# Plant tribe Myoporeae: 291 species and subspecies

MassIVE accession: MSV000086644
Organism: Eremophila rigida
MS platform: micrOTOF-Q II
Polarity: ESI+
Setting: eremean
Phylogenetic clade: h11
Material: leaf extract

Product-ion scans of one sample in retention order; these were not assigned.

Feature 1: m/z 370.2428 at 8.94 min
81.073/6
97.067/6
99.065/6
105.067/8
115.075/15
119.083/6
147.081/21
175.117/7
175.146/7
199.171/6
227.165/6
229.176/6
237.090/6
241.163/7
257.190/7
259.177/7
287.190/16
299.204/20
305.201/11
317.209/36
335.223/100
336.230/38

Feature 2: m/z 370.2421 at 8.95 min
95.087/10
97.064/11
115.075/19
133.104/8
147.098/10
185.130/6
205.177/6
221.149/6
237.183/9
258.186/8
259.174/11
275.239/7
277.203/6
287.198/15
299.194/16
305.211/19
305.267/7
317.207/38
318.231/8
335.220/100
336.225/26
337.230/7

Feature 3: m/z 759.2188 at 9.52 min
151.070/5
177.055/13
179.070/13
207.066/100
208.066/10
369.117/19

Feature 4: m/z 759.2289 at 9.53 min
175.035/4
177.054/16
179.074/13
207.066/100
208.069/17
351.095/5
369.114/23
370.126/4
600.677/4

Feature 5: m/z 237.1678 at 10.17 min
67.055/9
81.070/11
91.052/12
97.063/41
105.068/11
109.098/11
111.079/43
112.085/14
119.083/9
121.101/10
123.115/13
133.099/12
135.076/10
145.101/16
147.114/30
159.115/14
161.134/16
163.108/17
189.128/27
204.149/69
219.172/100
220.175/23

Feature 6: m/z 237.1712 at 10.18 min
81.071/9
93.069/8
95.084/12
97.064/11
105.068/11
107.085/10
109.100/9
111.080/55
119.083/18
121.099/9
123.079/12
135.083/9
135.112/8
145.098/7
147.115/22
163.117/16
189.126/27
190.139/8
204.153/55
205.155/7
219.175/100
220.179/7

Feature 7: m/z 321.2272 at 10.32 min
69.069/18
81.070/35
91.053/81
93.070/16
95.085/75
105.070/54
107.084/26
109.100/19
119.087/32
121.102/23
133.101/100
135.116/22
145.101/17
147.118/44
149.128/21
153.126/23
161.131/24
215.141/25
257.224/17
275.234/16
303.231/74
304.232/27

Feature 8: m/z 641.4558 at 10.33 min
133.100/43
153.126/6
171.137/13
229.201/4
303.231/100
304.236/16
305.254/5
321.241/30
322.245/16
545.208/4

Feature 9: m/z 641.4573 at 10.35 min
133.101/47
134.103/8
171.137/10
229.164/4
275.231/5
303.232/100
304.234/19
321.240/43
322.250/13

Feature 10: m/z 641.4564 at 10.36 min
133.101/52
134.106/8
153.128/6
171.139/13
303.232/100
304.233/30
305.238/5
321.239/43
322.245/11

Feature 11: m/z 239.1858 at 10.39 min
67.053/10
69.069/12
71.047/7
79.056/14
81.070/50
91.055/10
93.069/34
95.086/100
96.088/8
105.070/41
107.086/73
109.102/38
119.086/30
121.101/29
123.115/13
133.100/31
135.115/8
147.118/40
161.136/18
163.147/12
175.149/7
203.177/16

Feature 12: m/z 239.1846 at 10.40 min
67.057/9
71.052/11
79.054/11
81.069/56
83.087/10
91.054/15
93.068/29
95.085/100
96.088/11
105.069/31
107.085/64
109.100/47
119.085/43
121.101/30
123.116/18
133.100/23
135.120/9
147.116/55
148.121/8
161.132/14
163.150/10
203.181/20

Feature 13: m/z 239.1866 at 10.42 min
67.053/23
69.071/10
71.050/9
79.055/14
81.069/46
83.084/8
91.055/14
93.069/33
95.085/100
96.089/9
105.069/42
107.085/46
109.100/46
119.085/39
121.101/37
123.118/17
133.101/18
135.116/11
147.117/49
161.130/12
175.148/9
203.179/16

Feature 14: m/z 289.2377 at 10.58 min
67.055/14
69.071/24
81.070/33
85.063/13
91.055/47
93.071/30
95.085/100
96.089/15
105.071/52
107.086/28
109.099/18
119.085/52
121.101/25
123.113/16
131.084/16
133.101/48
135.117/12
145.103/23
147.118/21
149.133/23
159.115/33
161.135/10

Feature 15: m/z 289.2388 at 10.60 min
67.055/23
81.069/39
83.084/17
85.063/20
91.054/43
93.070/45
95.086/100
97.100/11
105.070/34
107.085/40
109.102/32
119.086/43
121.099/23
133.101/61
135.118/13
145.097/17
147.121/26
149.132/27
159.116/31
161.131/12
173.131/11
189.159/11

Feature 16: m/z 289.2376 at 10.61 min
67.054/14
69.069/15
79.054/13
81.070/48
83.084/21
91.052/30
93.069/42
95.087/100
105.070/27
107.084/36
109.100/25
119.084/32
121.101/25
123.119/13
133.101/40
145.101/23
147.117/32
149.133/23
159.117/15
161.133/15
163.143/11
189.163/10

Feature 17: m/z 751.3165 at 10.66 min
153.127/9
287.056/100
288.055/17
447.272/13
448.286/5

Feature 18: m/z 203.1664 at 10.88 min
67.052/16
69.068/16
77.037/7
79.056/11
81.069/47
91.054/38
93.070/23
95.086/23
105.070/100
106.100/7
107.086/13
109.101/17
117.071/7
119.084/59
121.102/12
123.116/15
131.086/10
133.101/32
145.100/16
146.112/9
147.116/42
161.131/14

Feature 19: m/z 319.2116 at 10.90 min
81.068/6
93.071/5
95.085/7
107.049/50
108.051/6
121.066/5
121.101/7
123.114/5
131.085/11
135.115/5
149.096/100
150.098/15
153.130/9
159.115/7
161.133/14
173.134/5
175.111/6
189.129/7
203.145/5
273.215/7
283.204/6
301.210/5

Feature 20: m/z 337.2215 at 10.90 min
81.070/23
95.086/18
107.048/34
107.086/12
119.086/24
121.101/13
123.115/20
133.106/14
147.119/12
149.095/100
151.112/19
161.134/28
163.115/14
175.110/14
189.127/17
215.180/20
233.192/20
255.204/14
283.204/11
284.199/11
301.217/34
302.221/13

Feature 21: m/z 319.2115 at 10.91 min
81.070/5
93.070/5
95.086/7
107.049/54
109.099/4
119.084/9
131.086/6
149.096/100
150.099/13
153.127/5
159.116/6
161.133/17
185.131/4
189.129/9
255.212/4
273.217/6
283.204/5
301.213/8

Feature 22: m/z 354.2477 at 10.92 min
95.086/10
107.047/8
149.096/100
150.100/7
151.109/8
153.127/14
161.133/24
163.111/11
175.111/9
175.140/9
189.127/7
203.145/18
215.178/11
233.188/21
255.214/8
273.222/22
274.222/8
283.207/23
284.212/6
301.216/72
302.223/12
319.226/10

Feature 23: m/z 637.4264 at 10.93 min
149.096/96
150.099/10
301.216/72
302.220/14
319.227/100
320.231/24
321.232/5

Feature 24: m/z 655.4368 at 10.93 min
149.096/57
150.101/4
301.216/45
302.219/11
319.226/100
320.230/20

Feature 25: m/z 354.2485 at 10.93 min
95.084/8
107.049/9
139.111/7
149.096/97
150.100/12
153.126/14
161.133/28
163.112/10
175.114/15
175.148/8
189.126/12
203.142/18
215.178/9
233.193/17
255.214/11
265.194/8
273.221/25
283.205/25
291.228/9
301.217/100
302.218/25
319.230/11

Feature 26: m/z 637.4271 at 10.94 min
149.096/96
150.099/8
301.216/64
302.219/13
319.226/100
320.231/20

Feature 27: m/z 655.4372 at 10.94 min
149.096/57
150.099/6
301.216/50
302.219/10
319.226/100
320.230/21

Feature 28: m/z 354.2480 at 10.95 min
81.071/7
95.084/7
107.049/8
149.096/100
150.101/13
151.111/10
153.128/12
161.134/29
163.111/9
175.113/16
185.134/8
189.127/11
203.143/19
215.177/9
233.187/17
255.212/10
273.222/25
283.203/23
291.236/7
301.216/86
302.221/21
319.226/17

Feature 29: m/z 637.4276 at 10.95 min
149.096/90
150.100/8
301.216/66
302.219/16
319.226/100
320.230/22

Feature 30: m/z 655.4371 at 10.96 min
149.096/54
150.098/6
301.216/45
302.221/9
319.226/100
320.230/19
